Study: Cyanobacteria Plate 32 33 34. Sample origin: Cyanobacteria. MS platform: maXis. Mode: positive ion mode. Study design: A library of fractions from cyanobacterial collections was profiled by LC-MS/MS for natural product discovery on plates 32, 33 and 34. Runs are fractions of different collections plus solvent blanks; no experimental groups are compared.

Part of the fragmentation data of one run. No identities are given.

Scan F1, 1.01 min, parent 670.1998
>25%: m/z 172.1154 466.1103 467.1153 468.1063
5-25%: m/z 116.0531 128.1420 173.1190 226.9576 229.0417 236.9961 251.0151 263.0289 279.0372 281.0407 283.2635 311.2963 432.1276 469.1052 470.0993 537.2402 667.3934 670.1982

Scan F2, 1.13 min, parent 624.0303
>25%: m/z 622.0282
5-25%: m/z 393.9710 475.9913 477.9897 540.0043 558.0131
<5%: m/z 289.9426 291.9364 331.9513 351.9594 353.9548 373.9675 413.9757 415.9684 455.9878 457.9806 541.0073 624.0285

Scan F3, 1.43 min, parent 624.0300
>25%: m/z 622.0284
5-25%: m/z 393.9706 475.9926 477.9884 540.0043 558.0148
<5%: m/z 204.9731 245.9375 247.9334 269.9380 274.9310 287.9484 289.9412 331.9538 351.9612 353.9548 395.9709 413.9763 415.9737 455.9851 541.0074 624.0359

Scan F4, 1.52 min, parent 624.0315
>25%: m/z 622.0283
5-25%: m/z 393.9710 455.9894 477.9895 540.0061 558.0192
<5%: m/z 267.9400 269.9350 311.9460 331.9542 351.9590 353.9585 354.9407 413.9789 415.9720 475.9923 541.0064 624.0325

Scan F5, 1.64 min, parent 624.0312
>25%: m/z 622.0287
5-25%: m/z 477.9880 540.0052 558.0146
<5%: m/z 287.9442 289.9427 290.9243 331.9537 351.9599 393.9701 413.9780 415.9730 455.9849 475.9956 541.0101 624.0274

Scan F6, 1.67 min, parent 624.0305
>25%: m/z 622.0287
5-25%: m/z 540.0060 558.0189
<5%: m/z 289.9452 331.9525 351.9579 393.9692 413.9724 415.9704 455.9896 475.9941 477.9876 540.9991 624.0294

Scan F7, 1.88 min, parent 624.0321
>25%: m/z 622.0290
5-25%: m/z 477.9892 540.0054 558.0169
<5%: m/z 267.9420 269.9337 285.9484 287.9470 290.9268 331.9536 351.9589 393.9681 413.9769 415.9696 455.9886 475.9943 541.0093 624.0266

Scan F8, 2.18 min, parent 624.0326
>25%: m/z 622.0287
5-25%: m/z 477.9868 540.0047
<5%: m/z 269.9374 289.9446 290.9274 331.9548 351.9586 393.9686 413.9733 415.9707 455.9850 475.9946 541.0063 558.0129 624.0386

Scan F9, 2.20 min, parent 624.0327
>25%: m/z 622.0281
5-25%: m/z 331.9553 393.9718 475.9932 477.9891 540.0046 558.0174
<5%: m/z 125.9896 274.9322 289.9410 290.9269 291.9371 292.9208 351.9613 353.9518 413.9775 415.9755 455.9859 624.0294

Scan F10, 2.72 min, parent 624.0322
>25%: m/z 622.0288
5-25%: m/z 455.9860 540.0045
<5%: m/z 269.9343 287.9462 289.9445 290.9270 291.9393 329.9575 331.9536 333.9536 393.9707 413.9780 415.9697 475.9909 477.9857 495.9962 519.9992 558.0165

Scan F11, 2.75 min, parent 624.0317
>25%: m/z 622.0283
5-25%: m/z 455.9866 540.0036
<5%: m/z 269.9391 331.9543 351.9589 393.9688 395.9639 413.9759 475.9939 477.9877 541.0150 558.0164 624.0365

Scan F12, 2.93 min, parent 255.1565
>25%: m/z 255.1560
5-25%: m/z 131.0778 143.0888 166.0667 172.0973 200.0959 214.1674

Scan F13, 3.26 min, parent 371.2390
>25%: m/z 371.2397
5-25%: m/z 329.1938
<5%: m/z 175.0655 369.1870

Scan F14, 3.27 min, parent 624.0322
>25%: m/z 622.0286
5-25%: m/z 393.9709 477.9896 540.0067
<5%: m/z 287.9490 290.9304 331.9543 351.9586 391.9765 411.9822 413.9763 415.9715 455.9837 475.9940 494.0014 541.0070 558.0151 622.1131 624.0320

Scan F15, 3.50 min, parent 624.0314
>25%: m/z 622.0289
5-25%: m/z 413.9738 475.9910 477.9887 540.0017
<5%: m/z 289.9414 331.9543 351.9579 353.9544 393.9723 415.9736 455.9853 541.0045 558.0166 624.0293

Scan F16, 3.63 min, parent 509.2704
>25%: m/z 509.2715
5-25%: m/z 203.0479 506.7586 507.2156
<5%: m/z 143.0013

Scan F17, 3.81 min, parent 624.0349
>25%: m/z 622.0281
5-25%: m/z 331.9534 393.9689 413.9768 415.9718 477.9894 540.0024 558.0140
<5%: m/z 274.9328 287.9450 289.9462 290.9244 311.9475 351.9572 373.9620 394.9758 416.9653 455.9864 457.9864 475.9943 476.9929 624.0344

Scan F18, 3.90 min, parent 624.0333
>25%: m/z 622.0291
5-25%: m/z 393.9694 413.9747 477.9875 540.0037 558.0118
<5%: m/z 125.9932 274.9275 287.9494 289.9424 331.9532 351.9593 415.9715 455.9883 457.9779 475.9929 541.0012 624.0323

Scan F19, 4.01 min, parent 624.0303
>25%: m/z 622.0285
5-25%: m/z 393.9709 540.0033 558.0159
<5%: m/z 247.9329 268.9917 269.9354 285.9511 289.9418 311.9494 329.9554 331.9538 349.9610 351.9580 413.9728 455.9840 475.9907 477.9906 541.0110 624.0303

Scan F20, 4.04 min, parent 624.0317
>25%: m/z 622.0285
5-25%: m/z 413.9737 475.9971 477.9885 540.0054
<5%: m/z 267.9437 269.9381 285.9540 290.9264 329.9591 331.9547 349.9659 351.9543 353.9514 373.9658 393.9710 395.9679 415.9703 455.9867 541.0083 558.0216 624.0308

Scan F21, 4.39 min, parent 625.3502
>25%: m/z 622.0289 623.0283
5-25%: m/z 245.9337 274.9345 290.9317 331.9538 351.9644 393.9655 413.9796 455.9834 475.9902 477.9901 540.0061 558.0184 625.3586
<5%: m/z 287.9446 289.9398 291.9359 336.9531 353.9557 394.9714 395.9625

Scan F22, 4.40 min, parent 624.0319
>25%: m/z 622.0279
5-25%: m/z 331.9545 351.9565 393.9725 413.9772 475.9950 477.9880 540.0067
<5%: m/z 287.9453 289.9427 311.9463 333.9512 349.9676 353.9531 373.9640 395.9644 415.9734 455.9863 456.9923 558.0176 624.0342

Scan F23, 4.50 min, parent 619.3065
>25%: m/z 267.9440 289.9442 331.9532 351.9581 393.9703 413.9804 415.9705 455.9880 475.9932 477.9881 540.0063 558.0146 619.3055
5-25%: m/z 125.9925 245.9368 285.9549 292.9180 333.9539 353.9597 391.9710 395.9644 457.9794

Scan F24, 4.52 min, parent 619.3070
>25%: m/z 351.9566 393.9699 413.9763 415.9651 475.9923 477.9883 540.0026 558.0173 619.3093
5-25%: m/z 248.9777 269.9375 287.9469 289.9413 290.9290 331.9549 349.9645 371.9693 372.9477 455.9876 457.9782 491.2611 541.0110

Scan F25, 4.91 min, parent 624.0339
>25%: m/z 622.0294
5-25%: m/z 393.9666 413.9738 477.9894 540.0045 558.0156
<5%: m/z 287.9455 289.9390 292.9225 309.9517 331.9525 352.9506 353.9557 391.9763 395.9697 415.9769 455.9870 475.9934 624.0332

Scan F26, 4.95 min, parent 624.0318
>25%: m/z 622.0291
5-25%: m/z 331.9550 393.9671 415.9703 475.9919 477.9887 540.0027 558.0130
<5%: m/z 267.9412 287.9506 289.9403 311.9529 333.9459 351.9595 413.9732 455.9894 457.9795 541.0113

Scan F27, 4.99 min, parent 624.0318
>25%: m/z 622.0291
5-25%: m/z 331.9547 393.9687 455.9887 475.9928 477.9879 540.0044
<5%: m/z 125.9928 186.9618 269.9389 289.9459 290.9313 291.9397 292.9256 329.9561 351.9560 411.9798 413.9781 415.9686 541.0134 558.0145 624.0372

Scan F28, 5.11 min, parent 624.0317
>25%: m/z 622.0297
5-25%: m/z 393.9714 475.9907 540.0067
<5%: m/z 289.9404 290.9248 291.9416 292.9237 311.9447 329.9633 331.9493 332.9384 351.9570 413.9800 415.9749 455.9863 457.9832 477.9870 541.0085 558.0182 624.0340

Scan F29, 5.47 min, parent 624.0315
>25%: m/z 622.0283
5-25%: m/z 393.9730 413.9740 477.9877 540.0045 558.0173
<5%: m/z 135.0798 204.9722 269.9327 270.9791 274.9301 289.9425 327.9572 331.9559 349.9635 391.9764 415.9713 416.9892 456.0578 475.9914 622.1037 624.0391

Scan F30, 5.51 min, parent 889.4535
>25%: m/z 889.4547
5-25%: m/z 243.0833 301.0886 315.1045 329.1179 369.1495 383.1327 385.1376 401.1351 423.1633 453.1667 463.1996 469.2149 505.2374 567.2421 591.2386 607.2665 631.2733 691.3250 731.3578 829.3784 887.4300

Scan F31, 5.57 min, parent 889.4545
>25%: m/z 889.4547
5-25%: m/z 201.0354 243.0819 301.0871 315.1079 343.1869 383.1299 421.1850 423.1599 453.1747 463.1948 479.1901 521.2328 567.2358 579.2355 591.2411 592.2409 607.2769 619.2762 631.2690 743.3211 887.4330

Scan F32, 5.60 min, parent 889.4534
>25%: m/z 889.4524
5-25%: m/z 159.1153 203.0565 301.0866 315.1070 316.1043 329.1233 343.1402 383.1271 407.1746 423.1639 453.1722 523.2513 591.2432 595.2604 607.2733 631.2728 632.2728 633.2888 673.3197 685.3193 887.4421

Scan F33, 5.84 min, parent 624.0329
>25%: m/z 622.0285
5-25%: m/z 351.9641 393.9718 413.9741 455.9843 477.9879 540.0046 558.0208
<5%: m/z 125.9917 206.9677 274.9324 289.9460 290.9234 329.9586 331.9517 373.9668 395.9675 415.9732 457.9804 475.9888 478.9923 493.9973

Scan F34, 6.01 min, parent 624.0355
>25%: m/z 622.0286
5-25%: m/z 393.9702 540.0044 558.0158
<5%: m/z 269.9976 287.9487 289.9374 290.9231 331.9545 351.9589 413.9781 415.9738 455.9890 475.9918 477.9895 621.2311 624.0350

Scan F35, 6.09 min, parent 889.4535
>25%: m/z 511.1798 889.4525
5-25%: m/z 117.0709 129.0676 185.0428 213.1617 301.0896 307.2250 311.1066 313.0948 315.1039 383.1326 471.1839 491.2632 551.2037 552.2087 567.2402 592.2386 605.2554 619.3124 631.2711 855.4474

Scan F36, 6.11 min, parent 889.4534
>25%: m/z 889.4514
5-25%: m/z 129.0546 171.1140 243.0814 301.0907 307.2217 315.1062 329.1239 369.1725 373.1095 411.1717 441.1399 443.1552 511.1789 523.2482 527.2009 551.2032 565.2399 589.2671 591.2382 886.5098 887.4170

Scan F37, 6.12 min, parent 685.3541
>25%: m/z 685.3571
5-25%: m/z 185.0432 199.0989 383.1328 683.3713
<5%: m/z 543.2886 544.2874 683.2877

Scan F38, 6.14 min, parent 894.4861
>25%: m/z 890.4536 891.4657 892.4683
5-25%: m/z 185.0412 243.0810 301.0851 329.1192 357.1150 383.1249 385.1514 397.1454 425.1710 483.1775 537.2215 552.2037 553.2252 567.2374 569.2529 591.2393 592.2575 609.2808 894.4877

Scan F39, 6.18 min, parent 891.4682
>25%: m/z 315.1045 889.4490 891.4656
5-25%: m/z 201.0390 243.0817 301.0855 316.1078 329.1216 343.1378 399.1650 423.1579 425.1780 457.1665 491.2590 511.1815 539.1962 551.2032 565.2483 567.2368 594.2544 619.3013 651.3088

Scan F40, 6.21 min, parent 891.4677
>25%: m/z 889.4515 891.4675
5-25%: m/z 191.0656 243.0802 301.0919 315.1048 343.1363 397.1449 423.1634 481.1660 511.1692 539.2056 551.2026 552.2082 553.2203 569.2576 591.2419 593.2540 619.3033 651.2854 687.3396 888.5294

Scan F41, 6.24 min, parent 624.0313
>25%: m/z 622.0287
5-25%: m/z 393.9742 475.9911 540.0044
<5%: m/z 274.9306 289.9401 292.9232 309.9518 331.9517 333.9516 351.9586 353.9559 373.9624 413.9735 455.9863 477.9892 558.0139 624.0320

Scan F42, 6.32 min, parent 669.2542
>25%: m/z 567.2218 582.2476 669.2520
5-25%: m/z 187.0979 498.3038 504.2189 505.2256 518.2024 538.2107 553.2411 554.2443 563.2685 565.2390 566.2369 568.2242 583.2500 584.2552
<5%: m/z 497.3091 533.2229 540.2271

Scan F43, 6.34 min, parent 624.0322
>25%: m/z 622.0287
5-25%: m/z 331.9501 393.9686 415.9679 475.9929 477.9861 540.0045 558.0151
<5%: m/z 125.9917 204.9763 285.9482 289.9411 290.9262 291.9360 333.9504 351.9607 395.9660 413.9787 455.9854 476.9903 559.0190 624.0332

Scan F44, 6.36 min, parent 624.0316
>25%: m/z 622.0294
5-25%: m/z 393.9702 477.9890 540.0040
<5%: m/z 287.9474 290.9253 311.9463 331.9554 333.9482 351.9595 373.9641 413.9774 415.9710 455.9869 457.9814 475.9981 541.0077 558.0182 559.0315 622.1110 624.0366

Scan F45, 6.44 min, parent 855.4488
>25%: m/z 855.4478
5-25%: m/z 135.1220 147.1180 157.0985 159.0793 243.0842 301.0876 307.2198 315.1064 373.1112 383.1747 385.1537 455.1909 503.2219 537.2499 563.2821 605.2814 641.3657 670.3221 673.3192 795.4079 797.4018

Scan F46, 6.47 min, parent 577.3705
>25%: m/z 135.0812 309.2053
5-25%: m/z 101.0591 136.0843 173.0938 174.0982 175.1080 191.1045 253.1426 254.1525 305.1487 310.2107 311.2171 562.3577 577.3683

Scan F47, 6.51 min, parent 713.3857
>25%: m/z 491.2588 713.3859
5-25%: m/z 95.0526 127.0415 143.0838 203.0497 215.1801 245.1111 463.1898 492.2733 711.3832

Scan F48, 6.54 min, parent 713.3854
>25%: m/z 491.2593 713.3846
5-25%: m/z 121.0991 131.0872 133.1034 135.0799 173.0978 209.1157 243.0867 245.1102 265.1795 307.2304 308.2298 463.1929 464.1999 492.2656 493.2581 549.3206
<5%: m/z 140.0691 145.1032 149.1080 246.1192

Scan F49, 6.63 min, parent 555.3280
>25%: m/z 555.3291
<5%: m/z 190.0973

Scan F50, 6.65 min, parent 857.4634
>25%: m/z 855.4472 857.4627
5-25%: m/z 185.0410 243.0843 283.2076 301.0860 315.1068 421.1774 423.1965 439.1941 511.2218 547.2506 561.2586 587.2826 590.2753 617.2892 645.3210 646.3265 647.3094 669.3569 671.3073 686.3610

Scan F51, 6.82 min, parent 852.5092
>25%: m/z 117.0693 121.0996 129.0695 131.0858 133.1009 143.0859 145.1014 147.1174 169.1002 171.1166 173.1313 183.1152 213.1628 243.0835 305.2118 306.2135 307.2251 591.2364 621.4109 629.2897 711.3330 852.5010

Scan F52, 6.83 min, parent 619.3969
>25%: m/z 289.9426 331.9571 393.9711 415.9774 455.9859 475.9929 477.9883 540.0050 558.0145
5-25%: m/z 117.0705 227.9935 245.9342 247.1505 247.9342 248.9801 269.9315 311.9444 351.9554 352.9411 373.9611 413.9729 457.9795

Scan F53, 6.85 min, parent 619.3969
>25%: m/z 331.9544 352.9421 393.9688 413.9750 455.9877 475.9964 477.9865 540.0043 558.0230 619.3976
5-25%: m/z 168.0039 204.9708 245.9327 269.9318 274.9288 287.9497 290.9273 313.2800 329.9575 333.9466 351.9615 457.9778

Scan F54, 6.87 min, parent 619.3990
>25%: m/z 329.9537 331.9539 393.9701 413.9754 455.9881 475.9903 477.9901 540.0033 558.0190
5-25%: m/z 175.0721 184.9611 247.9292 271.9314 287.9428 288.9282 309.9466 313.2703 333.9431 353.9572 391.9800 415.9769 416.9466

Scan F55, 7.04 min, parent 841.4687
>25%: m/z 839.4543 841.4697
5-25%: m/z 305.2112 315.1047 339.1951 393.2411 491.2594 522.3317 605.4158 631.3564 659.3325 660.3361 661.2872 675.3380 676.3408 699.3730 701.3536 741.3714 755.3979 824.4552 825.4857 838.4372

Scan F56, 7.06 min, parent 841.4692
>25%: m/z 619.3145 839.4548 841.4692
5-25%: m/z 171.1177 243.0831 301.0869 315.1057 373.2059 399.1603 401.1366 481.1988 491.2626 492.2599 543.2944 659.3339 660.3353 667.3245 699.3375 700.3594 741.3939 755.4045 823.4752

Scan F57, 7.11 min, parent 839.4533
>25%: m/z 839.4538
5-25%: m/z 135.1161 181.0988 232.1301 307.2227 315.1017 323.1849 370.1592 371.1786 423.1582 441.1701 491.2610 509.2407 559.2872 563.2827 589.2791 659.3341 660.3409 675.3394 701.3438 740.3677 793.4013

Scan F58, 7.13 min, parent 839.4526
>25%: m/z 839.4520
5-25%: m/z 135.1150 171.1165 243.0876 281.1871 285.2189 307.2249 325.1398 369.1558 371.1758 383.1642 491.2590 559.3194 563.2745 577.2656 609.4082 619.3065 659.3378 701.3444 713.3928 739.3785 755.3938

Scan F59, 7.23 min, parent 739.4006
>25%: m/z 491.2613 739.4014
5-25%: m/z 117.0666 129.0683 131.0843 183.0623 271.1270 307.2234 489.2051 492.2614 493.2582 543.3085 579.3624

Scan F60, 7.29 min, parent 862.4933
>25%: m/z 858.4677 859.4798 860.4839
5-25%: m/z 243.0830 315.1026 329.1190 357.2052 367.1276 423.1586 424.1629 551.2160 552.2155 593.2523 619.3131 620.3088 647.3005 648.3041 671.2996 673.3468 693.3329 759.3872 862.4915

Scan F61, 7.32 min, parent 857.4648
>25%: m/z 619.3049 857.4647
5-25%: m/z 133.1018 159.1147 185.0431 243.0852 307.2269 309.2404 315.1057 329.1198 383.1298 423.1648 491.2610 492.2656 523.2446 551.2057 620.3080 671.3022 699.3660 731.3600 823.4544 854.5211

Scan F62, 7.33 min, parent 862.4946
>25%: m/z 859.4758 860.4805
5-25%: m/z 227.0529 301.0891 315.1076 373.1111 385.1870 449.1814 463.1945 468.1858 497.2427 593.2537 619.3015 620.3049 647.3024 649.3158 671.3047 672.3066 731.3631 732.3685 858.4657 862.4953

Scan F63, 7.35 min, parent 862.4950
>25%: m/z 858.4674 859.4781 860.4806 862.4982
5-25%: m/z 185.0435 201.0394 243.0859 301.0924 315.1041 369.1503 371.1698 373.1107 385.1476 493.2787 565.2949 619.3071 661.3585 662.3558 671.3070 727.4002 757.3803 800.4207
